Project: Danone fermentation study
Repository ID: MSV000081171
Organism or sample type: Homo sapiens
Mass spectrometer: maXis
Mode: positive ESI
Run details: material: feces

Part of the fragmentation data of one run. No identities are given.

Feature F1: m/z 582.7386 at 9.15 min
picco 117.0899: 100
picco 247.8313: 84
picco 215.1429: 78
picco 186.1242: 67
picco 81.0310: 65
picco 438.2903: 60
picco 505.3347: 57
picco 447.2937: 56
picco 175.1318: 51
picco 228.8177: 47
picco 273.1852: 46
picco 302.2094: 45
picco 380.2487: 43
picco 389.2508: 43
picco 157.1066: 42
picco 409.2649: 41
picco 248.1662: 40
picco 99.0794: 37
picco 467.3090: 36
picco 108.0864: 31
picco 267.1767: 30
picco 101.0976: 28
picco 244.1634: 28
picco 563.3790: 28
picco 302.7112: 26
picco 331.2148: 26
picco 305.8737: 26
picco 166.1283: 24

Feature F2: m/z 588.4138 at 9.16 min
picco 215.1443: 100
picco 117.0920: 89
picco 447.2985: 71
picco 273.1875: 65
picco 409.2614: 57
picco 505.3339: 57
picco 247.8303: 56
picco 81.0303: 56
picco 244.1674: 53
picco 563.3727: 46
picco 175.1330: 45
picco 331.2077: 40
picco 99.0810: 39
picco 267.1742: 39
picco 248.1618: 37
picco 233.1725: 35
picco 487.3183: 33
picco 583.3917: 29
picco 305.8712: 29
picco 545.3593: 28
picco 108.0881: 27
picco 157.0980: 26
picco 525.3446: 26
picco 503.3216: 26

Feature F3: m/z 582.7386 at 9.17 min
picco 186.1232: 100
picco 117.0900: 99
picco 215.1454: 87
picco 247.8313: 71
picco 273.1874: 66
picco 81.0318: 65
picco 267.1755: 65
picco 233.1739: 62
picco 409.2676: 60
picco 302.2061: 59
picco 175.1344: 52
picco 389.2519: 47
picco 447.2918: 44
picco 380.2463: 43
picco 505.3332: 41
picco 305.8701: 40
picco 244.1672: 38
picco 228.8180: 36
picco 438.7883: 36
picco 248.1650: 35
picco 563.3751: 34
picco 331.2152: 31
picco 99.0804: 28
picco 438.2869: 28
picco 409.7759: 27
picco 580.3915: 25
picco 496.3266: 23
picco 157.1037: 23

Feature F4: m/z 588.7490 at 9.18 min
picco 447.2903: 100
picco 247.8311: 97
picco 267.1801: 63
picco 248.1645: 63
picco 409.2683: 61
picco 563.3694: 61
picco 380.2481: 60
picco 505.3347: 60
picco 175.1311: 55
picco 186.1217: 51
picco 99.0801: 49
picco 117.0912: 49
picco 467.8124: 47
picco 331.2107: 44
picco 389.2538: 44
picco 313.1987: 42
picco 157.1196: 41
picco 115.0769: 38
picco 81.0319: 37
picco 87.0450: 34
picco 305.8733: 34
picco 429.2852: 34
picco 286.8589: 32
picco 305.1785: 32
picco 467.3043: 32
picco 244.1657: 29

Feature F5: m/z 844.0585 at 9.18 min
picco 844.0607: 100
picco 841.5817: 39
picco 841.0833: 32
picco 842.0837: 21
picco 87.0433: 16
picco 841.9121: 6
picco 821.0571: 6
picco 842.2410: 6
picco 840.9153: 5
picco 820.5576: 5
picco 115.0731: 4
picco 200.1196: 4
picco 821.5562: 4
picco 258.1622: 4
picco 99.0794: 3
picco 841.2334: 3
picco 229.1327: 3
picco 203.1322: 3
picco 117.0891: 3
picco 101.0938: 3
picco 287.1903: 3
picco 186.1249: 3
picco 475.2879: 3
picco 807.9983: 3
picco 840.6072: 2
picco 841.6761: 2
picco 284.7076: 2
picco 417.2460: 2

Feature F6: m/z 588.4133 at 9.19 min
picco 247.8303: 100
picco 186.1255: 98
picco 215.1453: 91
picco 175.1318: 76
picco 87.0433: 72
picco 563.3773: 63
picco 305.8729: 61
picco 117.0910: 59
picco 389.2502: 58
picco 81.0311: 55
picco 248.1635: 53
picco 310.3087: 51
picco 244.1678: 50
picco 438.2938: 47
picco 447.2910: 47
picco 267.1833: 45
picco 409.2728: 43
picco 99.0772: 39
picco 371.2422: 39
picco 409.7669: 37
picco 273.1865: 37
picco 380.2546: 37
picco 233.1706: 36
picco 303.1889: 36
picco 429.2776: 33
picco 585.4286: 33
picco 438.7928: 33
picco 554.3669: 33

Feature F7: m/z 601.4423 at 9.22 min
picco 601.4445: 100
picco 317.1746: 80
picco 319.1884: 40
picco 411.3626: 22
picco 318.1797: 12
picco 598.4432: 11
picco 365.1385: 9
picco 599.4454: 8
picco 186.1259: 8
picco 599.4938: 7
picco 244.1660: 6
picco 598.5333: 6
picco 315.1483: 5
picco 337.1021: 5
picco 406.7859: 5
picco 399.2372: 4
picco 412.3531: 4
picco 109.1001: 4
picco 85.1005: 4
picco 214.1392: 4
picco 563.3783: 4
picco 598.2869: 4
picco 87.0463: 4
picco 213.0074: 4
picco 215.1833: 4
picco 81.0436: 4
picco 313.1963: 4
picco 356.2221: 4

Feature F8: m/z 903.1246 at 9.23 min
picco 903.1295: 100
picco 900.1434: 23
picco 900.6522: 19
picco 901.6004: 16
picco 899.6553: 11
picco 901.1446: 9
picco 321.2421: 6
picco 899.9461: 5
picco 623.2560: 5
picco 901.5340: 5
picco 117.0863: 5
picco 87.0428: 4
picco 175.1318: 4
picco 215.1750: 3
picco 737.4990: 3
picco 900.5630: 3
picco 273.1848: 3
picco 145.0964: 3
picco 901.2133: 3
picco 217.1669: 3
picco 621.4236: 3
picco 389.2523: 3
picco 615.4634: 3
picco 155.1065: 3
picco 733.4580: 3
picco 894.8226: 3
picco 244.1716: 3
picco 447.2978: 3

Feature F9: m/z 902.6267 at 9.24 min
picco 902.6236: 100
picco 900.6449: 23
picco 900.1508: 21
picco 899.6346: 10
picco 899.6725: 8
picco 447.2878: 5
picco 899.1241: 5
picco 175.1305: 5
picco 900.5678: 4
picco 899.2737: 4
picco 505.3359: 4
picco 680.4694: 3
picco 898.9221: 3
picco 244.1671: 3
picco 621.4232: 3
picco 874.1256: 3
picco 159.1359: 3
picco 117.0901: 2
picco 783.6746: 2
picco 445.2662: 2
picco 389.2581: 2
picco 737.4905: 2
picco 115.0765: 2
picco 899.0142: 2
picco 563.3844: 2
picco 309.2762: 2
picco 679.4700: 2
picco 735.4548: 2

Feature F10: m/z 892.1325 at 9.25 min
picco 117.0902: 100
picco 175.1308: 44
picco 273.1875: 41
picco 244.1633: 31
picco 889.6782: 30
picco 99.0797: 28
picco 234.1755: 27
picco 233.1747: 26
picco 331.2257: 26
picco 115.0746: 24
picco 291.2174: 24
picco 447.2924: 21
picco 101.0933: 19
picco 795.5365: 19
picco 186.1208: 16
picco 302.7127: 16
picco 737.5217: 16
picco 563.3731: 16
picco 81.0294: 15
picco 796.5452: 15
picco 679.4564: 15
picco 215.1400: 14
picco 365.1376: 13
picco 505.3485: 12
picco 621.4147: 12
picco 87.0450: 11
picco 371.2351: 11
picco 622.4182: 11

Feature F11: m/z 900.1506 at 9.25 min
picco 900.1498: 100
picco 896.7045: 45
picco 175.1331: 30
picco 117.0875: 30
picco 898.1761: 29
picco 897.6982: 24
picco 563.3803: 23
picco 447.2922: 23
picco 233.1784: 22
picco 99.0784: 21
picco 895.7291: 20
picco 795.5428: 18
picco 621.4158: 17
picco 680.4686: 17
picco 815.0351: 16
picco 623.2424: 16
picco 273.1876: 15
picco 738.5013: 14
picco 81.0317: 14
picco 487.3240: 14
picco 389.2526: 13
picco 815.5544: 13
picco 121.0994: 12
picco 505.3542: 12
picco 87.0422: 12
picco 605.2410: 12
picco 580.5222: 12
picco 445.2707: 11

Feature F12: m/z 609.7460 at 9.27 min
picco 609.7448: 100
picco 607.5151: 17
picco 607.4560: 12
picco 99.0830: 10
picco 101.0953: 9
picco 117.0952: 9
picco 447.2967: 7
picco 173.9167: 7
picco 545.3659: 7
picco 337.0981: 6
picco 563.3698: 6
picco 603.4940: 6
picco 229.8255: 6
picco 607.4194: 6
picco 608.0911: 6
picco 438.7858: 5
picco 608.2310: 5
picco 235.1675: 5
picco 311.2022: 5
picco 553.7708: 5
picco 605.5239: 5
picco 305.8690: 5
